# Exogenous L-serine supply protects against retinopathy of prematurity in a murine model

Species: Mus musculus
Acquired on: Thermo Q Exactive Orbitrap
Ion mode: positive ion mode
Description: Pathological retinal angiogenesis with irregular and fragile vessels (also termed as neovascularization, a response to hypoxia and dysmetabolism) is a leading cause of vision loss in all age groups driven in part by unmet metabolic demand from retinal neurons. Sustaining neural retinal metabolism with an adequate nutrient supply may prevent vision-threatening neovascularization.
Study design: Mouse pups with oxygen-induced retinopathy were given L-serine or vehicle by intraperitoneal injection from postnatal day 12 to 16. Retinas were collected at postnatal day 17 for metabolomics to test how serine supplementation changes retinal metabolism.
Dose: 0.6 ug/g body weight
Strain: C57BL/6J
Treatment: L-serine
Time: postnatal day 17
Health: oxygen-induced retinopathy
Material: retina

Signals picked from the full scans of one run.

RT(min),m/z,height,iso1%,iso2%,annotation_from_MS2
3.25,317.1882,6.5e5,18,-,
3.25,482.3228,4.8e5,-,-,
3.27,370.2938,2.4e6,21,-,
3.27,544.3384,4.1e5,31,-,
3.30,315.1361,3.6e5,14,-,
3.32,496.3382,5.8e6,27,4,LPC 16:0; C24H50NO7P [M+H]+
3.32,368.2783,8.7e5,25,-,
3.32,212.1638,5.7e5,11,-,
3.32,73.0653,4.7e5,-,-,
3.32,416.3356,3.8e5,34,-,
3.32,454.2914,3.3e5,-,-,
3.34,344.2782,8.8e6,20,1,C19H38NO4+
3.34,468.3071,5.2e5,18,-,
3.37,221.1099,3.1e7,13,4,C12H16N2S [M+H]+
3.37,98.0715,4.3e6,-,-,
3.37,101.0711,2.4e6,-,-,
3.37,73.0765,2.2e6,-,-,
3.37,215.9777,1.9e6,6,7,
3.37,140.0814,1.2e6,-,-,
3.37,112.0869,1.2e6,-,-,
3.37,87.0556,1.0e6,-,-,
3.37,75.0557,1.0e6,-,-,
3.37,110.0713,9.9e5,-,-,
3.37,84.0560,8.4e5,-,-,
3.37,97.0763,7.7e5,-,-,
3.37,113.0709,7.3e5,-,-,
3.37,124.0868,7.0e5,-,-,
3.37,83.0608,6.7e5,-,-,
3.37,99.0555,6.6e5,-,-,
3.37,137.0818,6.5e5,-,-,
3.37,74.0605,6.4e5,-,-,
3.37,122.0711,6.4e5,-,-,
3.37,342.2627,5.7e5,19,-,
3.37,120.1018,5.6e5,-,-,
3.37,114.0662,5.5e5,-,-,
3.37,85.0764,4.9e5,-,-,
3.37,126.0660,4.4e5,-,-,
3.37,154.0970,3.7e5,-,-,
3.37,151.0972,3.5e5,-,-,
3.37,100.0508,3.4e5,-,-,
3.37,104.1071,3.2e5,-,-,
3.39,238.0985,4.2e7,14,34,
3.39,125.0151,3.1e6,5,27,
3.39,226.1793,2.4e6,10,-,
3.39,207.0564,1.8e6,10,31,
3.39,316.2470,1.4e6,15,-,
3.39,139.1352,1.3e6,9,-,
3.39,172.1149,1.1e6,-,-,
3.39,244.1898,1.1e6,14,-,
3.39,360.2730,9.6e5,17,-,
3.39,179.0616,8.2e5,-,-,
3.39,96.0811,7.6e5,-,-,
3.39,149.0229,7.6e5,-,-,
3.39,388.3045,7.0e5,24,-,
3.39,174.1306,6.4e5,-,-,
3.39,193.1428,6.4e5,-,-,
3.39,277.0784,6.4e5,-,-,
3.39,341.0401,6.3e5,-,-,
3.39,220.0881,5.8e5,-,-,
3.39,386.2887,5.5e5,27,-,
3.39,393.2847,4.3e5,-,-,
3.39,384.2732,3.9e5,-,-,
3.39,376.2581,3.8e5,-,-,
3.39,314.2313,3.8e5,-,-,
3.39,452.3204,3.5e5,-,-,
3.41,165.0209,5.1e5,-,-,
3.41,189.0571,4.7e5,-,-,
3.46,144.9817,6.3e6,4,46,
3.46,233.9140,1.2e6,5,85,
3.51,760.5827,7.2e6,44,-,PC 34:1; C42H82NO8P [M+H]+
3.51,734.5674,4.2e6,41,10,
3.51,792.5514,5.6e5,51,15,
3.53,789.6172,1.3e6,-,-,
3.59,270.9408,1.0e6,10,38,
3.59,396.9004,4.3e5,14,50,
3.62,167.9930,9.2e6,7,8,2-Mercaptobenzothiazole; C7H5NS2 [M+H]+
3.62,156.1378,4.4e5,8,-,
3.70,136.0211,1.0e7,7,5,C7H6NS+
3.74,788.6138,2.9e6,-,-,
3.74,790.6204,3.5e5,20,-,
3.74,763.6026,3.3e5,26,-,
3.76,114.0913,1.5e6,6,-,
3.91,100.0759,5.4e5,5,-,
3.91,235.9121,4.5e5,6,22,
3.93,298.0958,4.9e5,11,4,
3.95,233.9140,5.7e5,-,-,
4.10,384.9765,4.6e5,-,-,
4.12,382.9786,8.8e5,-,-,
4.12,263.9801,4.0e5,8,40,
4.32,128.0526,2.4e6,6,4,C6H10NS+
4.36,130.0682,1.0e6,6,-,C6H12NS+
4.39,233.0159,8.0e5,9,40,
4.39,322.0406,6.7e5,-,-,
4.45,98.0715,3.4e5,-,-,
4.49,320.0424,1.7e6,-,-,
4.49,123.0795,8.4e5,-,-,
4.51,250.0924,4.5e5,-,-,
4.62,80.0499,2.4e6,6,-,
4.62,119.0604,1.1e6,-,-,
4.64,123.0549,2.2e8,7,-,Nicotinamide; C6H6N2O [M+H]+
